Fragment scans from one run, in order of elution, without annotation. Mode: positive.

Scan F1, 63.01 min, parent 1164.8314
678.8896, 1000
1003.1652, 375
660.9322, 252
1147.2900, 170
841.0054, 162
1003.8567, 78
564.6143, 65
915.2390, 59
553.5917, 59
1002.1936, 58
529.6846, 50
641.0597, 48
590.4910, 47
410.4699, 38
554.4642, 37
623.8046, 36
823.0325, 35
1109.2925, 35
1120.9407, 32
923.1936, 30

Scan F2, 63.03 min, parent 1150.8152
664.0172, 1000
646.9933, 657
664.9325, 614
548.5525, 451
645.9220, 378
547.5347, 254
1143.2185, 239
988.8899, 234
662.9160, 215
1031.5795, 199
927.2446, 197
367.6824, 193
615.9525, 180
1099.7692, 179
1092.3896, 167
625.7392, 161
522.6553, 158
1133.3574, 156
540.5386, 154
827.3378, 145
832.9407, 144
563.7355, 142

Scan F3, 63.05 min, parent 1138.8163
653.0336, 1000
1129.7280, 304
815.0608, 270
564.3754, 244
983.3452, 195
977.3290, 190
1121.2238, 186
1122.5573, 152
637.0453, 150
918.3436, 147
535.7314, 104
482.3579, 102
361.3580, 101
778.9769, 99
1116.0188, 98
887.1399, 77
702.2253, 68
512.9269, 66
485.5197, 62
642.3094, 53
1121.8630, 42
266.9059, 39

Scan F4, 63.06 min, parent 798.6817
657.8225, 1000
184.1834, 366
780.9518, 359
739.8805, 211
459.4867, 107
618.8970, 49
636.9030, 46
780.1979, 34
738.9014, 31
658.6805, 30

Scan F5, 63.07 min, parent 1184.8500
1023.0439, 1000
1023.9940, 382
1167.2517, 331
861.0092, 250
698.9286, 185
698.2026, 174
843.0692, 151
606.6293, 97
1168.1884, 97
844.9480, 84
834.5946, 77
850.9529, 69
793.2980, 64
528.3402, 63
825.0316, 63
1125.1976, 63
1133.6344, 62
539.8341, 61
1057.2085, 61
602.7903, 57
1020.7910, 57
600.4200, 55

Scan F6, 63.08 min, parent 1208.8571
1191.3666, 1000
1047.1987, 843
722.9079, 785
622.5031, 634
1149.3281, 466
1082.9484, 386
971.0652, 359
646.8496, 274
1072.2073, 270
885.2349, 269
1044.1960, 267
1133.3162, 267
476.3560, 264
624.6137, 243
1137.4199, 241
1046.1962, 231
1173.4183, 220
983.0480, 215
609.2888, 201
660.0521, 180
973.2729, 174
799.5912, 171

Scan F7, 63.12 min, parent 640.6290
622.6091, 1000
300.2899, 828
282.2794, 810
264.2688, 533
318.3006, 329
340.3577, 310
296.3313, 277
352.3938, 249
604.6009, 245
524.5399, 196
566.5872, 190
265.2528, 188
580.6027, 184
552.5711, 180
510.5249, 179
440.4466, 177
538.5557, 171
594.6183, 142
454.4623, 92
464.5193, 78
252.2686, 67
468.4780, 62

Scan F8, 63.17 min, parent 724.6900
679.7482, 1000
706.9214, 605
666.9189, 569
705.9825, 518
681.8331, 484
707.7988, 264
364.3852, 207
679.0941, 165
361.4094, 98
689.9012, 86
666.2157, 85
623.7145, 75
625.5694, 64
605.6304, 59
688.5815, 57
661.6661, 52
538.7767, 52
680.7699, 51
664.9478, 48
600.8254, 46
626.8539, 44
579.0735, 42

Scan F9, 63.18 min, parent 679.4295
623.5018, 1000
567.4608, 316
660.9019, 169
661.8401, 141
624.2374, 47

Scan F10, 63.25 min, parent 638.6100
620.8828, 1000
281.3521, 267
619.9018, 209
621.7886, 165
603.8526, 145
338.4175, 118
604.8248, 107
339.4117, 86
602.9055, 48
582.4350, 41
440.6803, 40
575.7725, 38
412.6967, 36
267.3212, 32
580.6891, 32

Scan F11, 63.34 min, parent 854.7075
184.0732, 1000
671.6138, 452
795.6057, 317
185.0770, 95
670.6069, 39

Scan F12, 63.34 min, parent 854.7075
795.8777, 1000
713.9806, 242
837.0632, 130
794.9338, 119
184.2084, 57
796.9939, 52
837.9885, 47
671.9102, 35

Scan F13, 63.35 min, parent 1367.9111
1165.2792, 1000
821.5449, 680
547.8235, 565
520.7261, 524
823.9769, 464
729.0018, 449
1340.3103, 427
1031.3730, 424
519.9441, 393
1308.7001, 369
1196.6323, 363
1127.7814, 350
690.7840, 350
695.0455, 295
646.7623, 263
787.9115, 250
594.7065, 245
1205.2855, 243
848.8630, 237
678.1691, 235
1115.1808, 234
1000.1774, 233

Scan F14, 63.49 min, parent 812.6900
632.8344, 1000
631.8665, 341
650.8597, 320
630.8019, 135
634.9465, 127
753.8616, 94
184.1446, 82
649.8776, 79
633.8165, 59
620.9154, 55
627.8536, 52
725.7863, 48
648.8632, 41
605.8286, 40
208.0990, 31

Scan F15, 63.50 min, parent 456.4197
438.4223, 1000
439.4750, 435

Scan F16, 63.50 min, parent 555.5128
201.1977, 1000
173.1909, 297
538.8300, 249
537.7492, 228
520.8145, 105
202.0740, 98
536.7957, 82
145.1522, 38
502.8550, 35

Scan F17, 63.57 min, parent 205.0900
147.1796, 1000
123.1632, 516
146.1823, 451
164.1309, 413
113.0825, 332
121.1312, 239
188.2120, 229

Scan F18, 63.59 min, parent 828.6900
184.1413, 1000
687.8383, 790
810.9236, 378
185.1252, 180
643.7956, 134
741.7578, 53
686.8550, 52
811.8715, 39
659.8088, 33
685.8745, 32

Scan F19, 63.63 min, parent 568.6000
550.7939, 1000
313.2819, 304
549.7668, 112
532.8641, 87
551.7817, 62

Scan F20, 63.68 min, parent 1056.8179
882.1233, 1000
1039.1511, 893
896.0103, 632
1040.1907, 606
749.8506, 510
605.8585, 410
910.0490, 313
463.4452, 273
603.8803, 270
454.5467, 262
480.5801, 231
604.8992, 221
1038.4689, 208
723.8707, 202
495.6541, 196
497.6506, 183
997.1903, 179
428.4553, 170
615.7928, 159
496.5679, 155
1021.2050, 152
916.0750, 133

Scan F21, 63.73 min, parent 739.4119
722.6674, 1000
722.0393, 799
340.1586, 457
720.8291, 255
364.9240, 249
608.9352, 229
619.8397, 190
640.8053, 175
683.8510, 175
606.7837, 164
605.8425, 110
618.8834, 109
641.8907, 79
695.7833, 70
679.8625, 63
366.3280, 60
682.0416, 57
682.9575, 54
703.9391, 53
614.9583, 51
678.9882, 49
719.5862, 48

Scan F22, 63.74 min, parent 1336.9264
1319.3762, 1000
1293.2565, 582
870.3566, 513
751.7675, 502
1105.5227, 480
1318.4534, 466
718.8270, 443
1290.3727, 443
1305.3345, 386
1225.2834, 362
1279.3839, 324
998.3666, 304
689.7207, 304
1278.0605, 287
528.4346, 281
1306.8046, 277
1094.1210, 263
1223.2433, 262
1099.3694, 260
959.6677, 253
785.6710, 247
978.1116, 235

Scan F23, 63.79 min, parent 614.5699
497.5485, 1000
551.5950, 201
496.5454, 165
292.2997, 139
118.1225, 95
483.5346, 54
399.4030, 48
371.3722, 45
385.3880, 38
413.4190, 35
264.2676, 34
370.3688, 31

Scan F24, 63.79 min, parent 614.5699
497.7245, 1000
579.6915, 508
551.8055, 478
496.7144, 312
313.3659, 248
597.7136, 192
596.9454, 168
595.8977, 96
483.7509, 64
550.7806, 57
357.3271, 38
558.7350, 31

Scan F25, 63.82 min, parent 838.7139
655.6192, 1000
779.6116, 495
146.9817, 165
654.6144, 142
184.0731, 135
207.9980, 66
778.6039, 46

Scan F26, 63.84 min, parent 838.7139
779.9078, 1000
778.9670, 134
820.9303, 114
655.8743, 36
658.8779, 33

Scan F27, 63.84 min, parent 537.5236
281.2877, 1000
520.3596, 901
519.7294, 795
504.3028, 397
518.7822, 339
297.3676, 287
509.7742, 216
155.1751, 207
508.7460, 168
239.2726, 163
282.2501, 156
113.1474, 111
99.1034, 90
501.7688, 86
151.1859, 55
495.7148, 45
125.1369, 36
500.8587, 33
299.3222, 33
271.2512, 31

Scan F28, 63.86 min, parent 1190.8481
704.9390, 1000
1173.3042, 913
703.0673, 888
1029.3158, 728
1182.4082, 727
1155.3312, 628
686.9998, 626
849.0570, 531
580.5604, 461
587.9071, 453
662.9023, 435
1120.4147, 398
590.5599, 363
703.9269, 347
1027.9020, 322
526.0048, 316
1027.2876, 316
685.9300, 302
520.8434, 301
873.9871, 298
603.7040, 292
1172.2717, 272

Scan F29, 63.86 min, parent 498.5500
498.5517, 1000
269.3035, 856
268.3003, 647
297.3349, 613
479.5387, 560
241.2721, 485
240.2689, 481
296.3314, 349
480.5419, 160
270.3068, 93
273.2983, 92
272.2952, 76
298.3383, 75
301.3295, 68
244.2639, 59
325.3662, 52
245.2671, 51
242.2757, 50
212.2374, 44
213.2408, 39
300.3264, 38
353.3976, 37

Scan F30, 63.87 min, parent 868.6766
184.1261, 1000
683.8500, 476
808.9232, 166
497.8043, 151
498.7809, 148
184.9083, 132
809.9745, 113
851.0323, 86
609.7247, 73
496.7663, 69
810.9543, 47
661.9379, 41
608.9637, 32
851.8712, 30
807.9520, 30

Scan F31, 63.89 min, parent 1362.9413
604.6151, 1000
999.0734, 475
1126.1819, 393
1117.1046, 369
537.7167, 343
1321.5699, 312
1303.7778, 305
948.8717, 199
630.9259, 183
1345.2253, 182
951.6143, 125
871.1202, 119
1184.4674, 118
571.5195, 105
819.3928, 91
691.6267, 64

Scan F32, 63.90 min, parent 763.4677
746.7102, 1000
322.1364, 676
184.1509, 644
746.0223, 476
507.2802, 275
578.7869, 261
283.1675, 239
506.2646, 211
508.3336, 172
665.7551, 159
282.1286, 156
744.9354, 154
432.2383, 150
284.1350, 119
621.8999, 118
281.1773, 115
505.3592, 111
185.1353, 103
622.8593, 94
434.2980, 90
578.0280, 75
186.1433, 64

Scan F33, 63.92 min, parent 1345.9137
596.7994, 1000
852.6013, 925
1080.1417, 907
956.4303, 840
768.5475, 796
682.8242, 579
1231.2842, 550
1286.5979, 442
1298.5212, 427
1007.8746, 423
506.9405, 393
939.2186, 353
750.9351, 334
1318.5708, 332
798.0995, 327
522.6589, 319
707.0620, 315
493.6647, 312
778.4686, 283
1236.2399, 278
679.8368, 251
1287.9362, 244

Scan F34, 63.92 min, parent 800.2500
184.1978, 1000
658.8947, 912
781.9501, 703
659.8536, 348
783.0154, 144
740.8517, 115
560.7567, 95
184.9530, 74
616.8565, 68
741.8969, 64
740.2094, 51
739.3521, 41
480.5574, 37
756.9265, 32
744.0721, 31

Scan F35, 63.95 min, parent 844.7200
184.0732, 1000
185.0768, 270
186.0774, 153

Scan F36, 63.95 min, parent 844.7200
659.7972, 1000
184.1245, 937
827.0734, 496
185.1393, 338
186.1022, 176
683.0314, 86
187.1387, 48

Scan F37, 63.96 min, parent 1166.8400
1148.9326, 1000
1109.2720, 559
1086.8608, 548
563.7014, 467
1149.6752, 465
1120.8872, 458
660.8629, 456
662.8896, 438
556.7179, 425
1055.2495, 419
825.0109, 241
812.8506, 236
520.6098, 235
1065.1525, 227
840.9122, 203
1026.1572, 193
784.5343, 192
606.5664, 180
1107.4961, 176
584.7799, 171
1121.9747, 171
566.6010, 160

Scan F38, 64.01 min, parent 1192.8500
1175.3313, 1000
590.5759, 458
868.9698, 372
606.5466, 311
1086.4248, 255
1175.9900, 233
515.3922, 225
707.0348, 222
830.7703, 214
592.6328, 205
1147.7406, 203
1063.1565, 198
838.9772, 187
967.1921, 174
1174.4412, 155
570.6843, 151
877.1487, 147
883.0287, 144
826.9106, 144
1081.9055, 138
784.8497, 136
911.4005, 126

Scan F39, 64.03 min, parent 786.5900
645.8264, 1000
184.1576, 872
392.4414, 577
393.4407, 535
394.4622, 327
391.4299, 289
768.9330, 241
390.4144, 207
767.8799, 183
364.4219, 135
601.7841, 33
447.5313, 33

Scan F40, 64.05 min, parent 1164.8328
1147.2074, 1000
679.0411, 708
562.6239, 595
588.9122, 442
659.1124, 416
678.0457, 398
661.0757, 390
649.1178, 226
831.2244, 141
663.1225, 120
276.1679, 92
780.8180, 89
1003.0887, 78
1133.4777, 75
800.0035, 67
369.4529, 52

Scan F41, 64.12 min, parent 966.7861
282.3437, 1000
308.3664, 693
949.1240, 221
907.0571, 135
596.8152, 107
906.4270, 99
948.1173, 91
497.7346, 87
903.9977, 78
950.0500, 73
908.7822, 71
469.7469, 57
587.8140, 56
309.1793, 51
498.7822, 49
597.8175, 45
869.1487, 43
470.7755, 31
561.7627, 31
496.8179, 30

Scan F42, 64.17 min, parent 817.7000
184.1724, 1000
799.9540, 372
185.1635, 294
632.8151, 80

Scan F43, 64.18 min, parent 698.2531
225.0428, 1000
221.0841, 978
239.0947, 672
149.0448, 672
299.0617, 555
295.1030, 361
281.0511, 291
167.0554, 263
369.1216, 132
355.0696, 113
313.1136, 75
227.0217, 53
209.0111, 39
359.0291, 35
285.0098, 33

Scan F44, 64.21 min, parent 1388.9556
1187.4862, 1000
1276.4050, 507
1025.2321, 368
1299.7500, 348
883.6497, 337
825.6843, 308
816.2906, 295
1035.5684, 266
844.2352, 248
1371.9192, 245
812.5414, 242
579.8562, 219
632.5961, 179
1307.7607, 159
932.0447, 143
871.7286, 101
452.0959, 85
744.2329, 73

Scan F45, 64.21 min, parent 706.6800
184.0731, 1000
185.0766, 151
125.0002, 44

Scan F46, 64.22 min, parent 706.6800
690.0107, 1000
184.1359, 868
631.9261, 798
649.9095, 782
688.9092, 762
185.1412, 273
651.8888, 268
647.9572, 258
497.5811, 241
580.7638, 225
690.9243, 219
566.8071, 186
609.8092, 181
660.9310, 144
650.9075, 138
661.9446, 136
672.0046, 132
659.9742, 129
630.9169, 118
675.6672, 109
548.7104, 108
523.7682, 108

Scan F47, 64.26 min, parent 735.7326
648.7841, 1000
630.8616, 471
184.1214, 348
717.9209, 144
716.9957, 86
594.8138, 81
718.9355, 80
185.1431, 58
677.7520, 42

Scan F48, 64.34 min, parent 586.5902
264.9981, 1000
569.6971, 47
568.7858, 37

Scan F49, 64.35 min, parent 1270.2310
1252.4346, 1000
1112.4075, 346
742.0640, 319
1110.0848, 300
549.5325, 287
1182.3604, 287
1154.4384, 285
1153.5367, 284
886.9683, 274
966.1554, 261
1228.2473, 255
393.8748, 252
884.1002, 252
1254.8092, 249
1175.1927, 233
1238.5870, 222
1090.5031, 214
1236.4244, 203
1172.2002, 185
430.6655, 159
682.0118, 147
504.8320, 145

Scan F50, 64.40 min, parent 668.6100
633.8074, 1000
651.8196, 413
650.8755, 287
366.4523, 269
649.9656, 106
612.6707, 44
631.9346, 44
632.9410, 42

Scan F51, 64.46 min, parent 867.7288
184.1683, 1000
807.9265, 814
849.9545, 614
808.9097, 566
497.7560, 403
496.7308, 238
498.7281, 94
807.2531, 93
726.9194, 75
824.8878, 61
660.9470, 59
780.8517, 45
682.8711, 42
782.9360, 38
809.9370, 36
684.8700, 36
683.9619, 34

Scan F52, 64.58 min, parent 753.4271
379.4623, 1000
736.5427, 422
340.0871, 191
735.5535, 118
697.8065, 61

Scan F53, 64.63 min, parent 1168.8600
1151.3655, 1000
566.7092, 385
683.0679, 322
1152.3048, 307
584.7461, 254
902.9742, 247
1105.1412, 243
1150.4352, 234
1133.3917, 217
961.0629, 208
1109.1296, 193
1071.2406, 185
582.7369, 167
1111.3181, 160
844.7823, 156
1078.6155, 152
608.6566, 145
1090.2355, 140
565.6705, 137
581.7209, 135
1134.4031, 133
1057.3784, 120

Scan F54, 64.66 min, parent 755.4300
738.4763, 1000
342.1830, 213
340.2572, 132
737.2819, 83
382.2296, 48
265.3051, 44
698.8044, 41
341.0906, 40
739.1753, 36
393.0606, 33

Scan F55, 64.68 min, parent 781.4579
656.6296, 1000
146.9818, 889
657.6335, 667
292.2998, 85
634.6501, 81
392.3261, 76
391.3192, 67
164.0083, 64
598.4889, 59
95.0854, 49
576.4960, 46
777.5989, 44
498.2965, 44
260.1714, 43
117.0446, 43
756.9368, 38
677.1491, 38
493.8163, 37
213.7880, 36

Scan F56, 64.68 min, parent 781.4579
656.8428, 1000
657.8542, 526
721.6964, 97
737.7789, 96
390.4515, 95
763.9896, 92
391.4267, 65
722.8149, 63
738.8735, 58
762.8447, 58
683.7709, 46

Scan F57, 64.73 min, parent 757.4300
740.2731, 1000
738.7640, 211
697.6926, 204
342.1686, 120
392.4447, 103
379.7450, 84
698.9158, 65
741.0588, 57
699.8784, 50
344.2509, 44
419.5089, 43
341.0399, 42
674.1400, 42
343.0532, 40
616.8351, 36
701.7528, 34
700.8503, 31

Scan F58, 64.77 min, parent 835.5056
652.5991, 1000
292.2997, 721
264.2684, 648
293.3027, 365
776.5924, 339
265.2717, 261
184.0734, 236
748.4924, 136
146.9816, 130
278.2838, 81
280.2995, 79
282.2801, 71
252.2682, 70
310.3088, 70
657.6708, 55
612.6109, 38
283.2823, 37
281.3056, 36

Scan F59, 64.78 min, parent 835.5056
776.8383, 1000
654.8757, 551
655.8511, 445
673.9082, 150
672.9330, 148
748.8042, 83
656.9447, 76
652.8306, 75
817.9783, 70
806.6150, 61
777.9373, 58
657.8939, 58
293.3583, 46
779.9934, 41
791.8414, 37
184.1855, 37
775.9480, 33

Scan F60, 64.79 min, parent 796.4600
737.8611, 1000
655.8678, 638
428.4666, 581
763.8132, 482
753.7314, 377
778.8516, 334
666.0317, 296
184.2310, 260
665.0753, 257
429.1035, 225
634.9644, 220
522.6649, 168
551.7688, 161
777.9519, 147
672.9124, 146
740.8928, 135
779.8038, 112
406.4283, 105
392.6917, 105
709.0046, 92
620.7662, 87
523.6525, 74

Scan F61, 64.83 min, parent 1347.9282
1329.6510, 1000
1330.2964, 853
1172.4897, 635
1331.8231, 594
1312.6227, 557
1065.0419, 545
827.2252, 422
1095.3290, 409
1338.7543, 407
1291.4142, 402
1057.4924, 392
1020.4459, 386
640.8994, 384
1317.7498, 380
717.9110, 353
522.6761, 349
1313.6509, 348
742.6233, 348
1321.2611, 341
495.6806, 339
659.0535, 313
1225.4712, 313

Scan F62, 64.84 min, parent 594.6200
576.8658, 1000
577.7714, 103
565.9114, 94
566.9847, 54
575.8342, 49
559.8841, 42
534.7922, 34

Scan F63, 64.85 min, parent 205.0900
149.1512, 1000
188.2083, 184
164.0645, 74
164.9203, 30

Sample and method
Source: Homo sapiens
MS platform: LTQ Orbitrap Velos
Study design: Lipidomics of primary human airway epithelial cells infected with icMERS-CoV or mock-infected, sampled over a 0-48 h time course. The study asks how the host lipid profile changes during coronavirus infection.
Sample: treatment: mock infection; material: primary human airway epithelial cells; time: 12 h; method: lipidomics LC-MS/MS positive mode, HSS T3 column, LTQ Orbitrap Velos
Title: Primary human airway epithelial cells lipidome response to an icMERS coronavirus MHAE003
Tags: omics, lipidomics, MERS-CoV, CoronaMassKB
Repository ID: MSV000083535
